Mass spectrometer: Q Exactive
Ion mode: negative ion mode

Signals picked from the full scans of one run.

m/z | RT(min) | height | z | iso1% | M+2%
194.906 | 14.80 | 8.3e5 | - | - | -
175.025 | 15.13 | 2.1e6 | - | - | -
135.030 | 15.13 | 1.3e6 | - | - | -
94.981 | 15.44 | 2.0e6 | - | - | -
135.030 | 15.44 | 1.2e6 | - | - | -
175.025 | 15.78 | 1.5e6 | - | - | -
94.981 | 15.86 | 2.1e6 | - | - | -
172.958 | 15.94 | 9.2e5 | - | - | -
94.981 | 16.30 | 1.9e6 | - | - | -
175.025 | 16.64 | 1.1e6 | - | - | -
172.958 | 16.64 | 8.0e5 | - | - | -
172.958 | 16.79 | 7.3e5 | - | - | -
175.025 | 17.10 | 1.8e6 | - | - | -
172.958 | 17.44 | 6.7e5 | - | - | -
135.030 | 17.75 | 1.0e6 | - | - | -
175.025 | 17.75 | 8.2e5 | - | - | -
94.981 | 17.77 | 1.8e6 | - | - | -
100.986 | 18.16 | 2.4e6 | - | - | -
166.958 | 18.16 | 9.6e5 | - | - | -
144.976 | 18.19 | 6.9e5 | - | - | -
145.984 | 18.31 | 2.7e6 | - | - | -
144.976 | 18.41 | 2.6e6 | - | - | -
82.975 | 18.41 | 9.7e5 | - | - | -
124.002 | 18.44 | 7.4e5 | - | - | -
145.984 | 18.46 | 3.6e6 | - | - | -
189.943 | 18.46 | 1.2e6 | - | - | -
164.978 | 18.46 | 1.2e6 | - | - | -
312.915 | 18.46 | 8.2e5 | - | - | -
950.695 | 18.46 | 7.0e5 | - | - | -
314.901 | 18.48 | 2.4e6 | - | - | -
897.711 | 18.48 | 1.3e6 | - | - | -
683.445 | 18.48 | 7.9e5 | - | - | -
546.825 | 18.50 | 8.9e6 | - | - | -
270.943 | 18.50 | 2.3e6 | 1 | 6 | -
277.925 | 18.50 | 7.9e5 | - | - | -
269.959 | 18.50 | 6.7e5 | - | - | -
228.932 | 18.51 | 8.0e7 | 1 | 2 | -
400.869 | 18.51 | 6.0e7 | 1 | 5 | 2
334.897 | 18.51 | 5.1e7 | - | - | -
440.862 | 18.51 | 2.3e7 | - | - | -
100.986 | 18.51 | 1.7e7 | - | - | -
268.925 | 18.51 | 1.4e7 | 1 | 3 | -
718.766 | 18.51 | 7.8e6 | 1 | 10 | -
80.012 | 18.51 | 3.1e6 | - | - | -
310.936 | 18.51 | 2.2e6 | 1 | 5 | -
652.792 | 18.51 | 1.9e6 | 1 | 22 | -
348.388 | 18.51 | 1.8e6 | 1 | 5 | -
376.908 | 18.51 | 1.8e6 | 1 | 7 | -
416.900 | 18.51 | 1.5e6 | - | - | -
526.829 | 18.51 | 1.2e6 | - | - | -
336.901 | 18.51 | 1.0e6 | - | - | -
293.920 | 18.51 | 8.7e5 | - | - | -
983.680 | 18.51 | 8.3e5 | - | - | -
164.965 | 18.51 | 7.6e5 | - | - | -
442.866 | 18.51 | 7.6e5 | - | - | -
359.892 | 18.51 | 7.6e5 | 1 | 9 | -
633.298 | 18.51 | 6.9e5 | 2 | 58 | -
772.251 | 18.51 | 6.9e5 | - | - | -
739.263 | 18.51 | 6.7e5 | - | - | -
294.904 | 18.53 | 5.5e7 | - | - | -
347.887 | 18.53 | 2.1e7 | - | - | -
367.883 | 18.53 | 1.9e7 | 1 | 7 | -
612.801 | 18.53 | 1.6e7 | 1 | 9 | 3
506.833 | 18.53 | 1.5e7 | 1 | 7 | 3
685.780 | 18.53 | 4.5e6 | - | - | -
559.817 | 18.53 | 4.1e6 | 1 | 11 | -
401.371 | 18.53 | 1.8e6 | - | - | -
482.872 | 18.53 | 9.3e5 | 1 | 13 | -
613.302 | 18.53 | 8.4e5 | - | - | -
188.940 | 18.53 | 4.8e7 | - | - | -
122.968 | 18.53 | 3.9e7 | - | - | -
166.958 | 18.53 | 1.9e7 | 1 | 3 | -
665.782 | 18.53 | 5.3e6 | 1 | 11 | -
930.696 | 18.53 | 4.8e6 | 1 | 15 | -
632.797 | 18.53 | 4.4e6 | 1 | 9 | -
791.746 | 18.53 | 2.7e6 | - | - | -
579.813 | 18.53 | 2.5e6 | - | - | -
844.730 | 18.53 | 2.1e6 | 1 | 18 | -
368.385 | 18.53 | 1.9e6 | 2 | 68 | -
877.715 | 18.53 | 1.5e6 | - | - | -
184.968 | 18.53 | 1.4e6 | - | - | -
96.988 | 18.53 | 1.3e6 | - | - | -
908.713 | 18.53 | 1.3e6 | 1 | 15 | -
82.975 | 18.53 | 1.3e6 | - | - | -
802.743 | 18.53 | 1.2e6 | - | - | -
758.761 | 18.53 | 1.1e6 | 1 | 25 | 28
484.851 | 18.53 | 1.1e6 | - | - | -
140.978 | 18.53 | 1.0e6 | - | - | -
754.089 | 18.53 | 1.0e6 | - | - | -
686.282 | 18.53 | 8.2e5 | 2 | 64 | -
666.283 | 18.53 | 8.2e5 | 2 | 70 | -
970.690 | 18.53 | 7.6e5 | - | - | -
719.267 | 18.53 | 7.4e5 | 2 | 101 | -
654.791 | 18.55 | 7.4e5 | - | - | -
789.410 | 18.56 | 1.0e6 | - | - | -
480.854 | 18.56 | 8.9e5 | 1 | 11 | -
838.065 | 18.56 | 8.0e5 | - | - | -
860.054 | 18.56 | 6.9e5 | - | - | -
206.950 | 18.58 | 9.6e5 | - | - | -
767.420 | 18.58 | 8.5e5 | - | - | -
732.096 | 18.58 | 7.8e5 | - | - | -
348.889 | 18.60 | 1.0e6 | - | - | -
738.761 | 18.60 | 3.7e6 | - | - | -
771.750 | 18.60 | 3.2e6 | - | - | -
295.908 | 18.60 | 2.0e6 | - | - | -
453.851 | 18.60 | 1.8e6 | - | - | -
230.936 | 18.60 | 1.2e6 | - | - | -
864.726 | 18.60 | 7.4e5 | - | - | -
335.900 | 18.62 | 1.9e6 | - | - | -
296.909 | 18.62 | 9.2e5 | - | - | -
253.928 | 18.62 | 7.7e5 | - | - | -
162.960 | 18.63 | 7.4e7 | 1 | 1 | -
100.986 | 18.63 | 1.7e7 | 1 | 1 | 1
824.731 | 18.63 | 1.1e7 | 1 | 11 | -
204.971 | 18.63 | 2.8e6 | - | - | -
272.922 | 18.63 | 1.5e6 | - | - | -
202.953 | 18.63 | 1.5e6 | - | - | -
441.865 | 18.63 | 1.2e6 | - | - | -
187.956 | 18.63 | 7.0e5 | 1 | 15 | -
80.012 | 18.70 | 2.4e6 | - | - | -
96.989 | 18.70 | 1.1e6 | - | - | -
350.871 | 19.02 | 1.4e6 | 1 | 4 | 6
416.843 | 19.02 | 1.3e6 | 1 | 5 | 6
116.929 | 19.02 | 8.0e5 | - | - | -
310.878 | 19.04 | 2.0e6 | 1 | 4 | 6
244.906 | 19.09 | 3.0e6 | 1 | 3 | 7
204.914 | 19.10 | 5.1e6 | 1 | 2 | 7
178.934 | 19.10 | 1.5e6 | - | - | -
160.950 | 19.10 | 1.3e6 | - | - | -
175.025 | 19.10 | 8.9e5 | 1 | 8 | -
366.845 | 19.10 | 7.7e5 | 1 | 4 | 13
326.852 | 19.12 | 1.4e6 | 1 | 4 | 12
138.942 | 19.17 | 3.0e6 | 1 | 1 | 8
182.932 | 19.17 | 2.3e6 | 1 | 3 | 7
260.880 | 19.19 | 2.2e6 | 1 | 2 | 14
342.827 | 19.19 | 1.1e6 | 1 | 4 | 21
220.888 | 19.20 | 5.8e6 | 1 | 2 | 14
72.970 | 19.23 | 2.2e6 | - | - | -
276.854 | 19.28 | 1.8e6 | 1 | 3 | 19
135.030 | 19.28 | 8.1e5 | - | - | -
358.800 | 19.30 | 9.5e5 | 1 | 4 | 27
116.960 | 19.33 | 8.0e6 | 1 | 1 | -
154.916 | 19.33 | 1.5e6 | 1 | 1 | -
160.950 | 19.35 | 2.9e6 | - | - | -
95.986 | 19.38 | 2.5e6 | 1 | 2 | 8
139.976 | 19.38 | 2.3e6 | - | - | -
236.862 | 19.40 | 5.1e6 | 1 | 3 | 22
292.828 | 19.40 | 1.1e6 | - | - | -
72.970 | 19.40 | 2.3e6 | - | - | -
198.906 | 19.40 | 2.1e6 | - | - | -
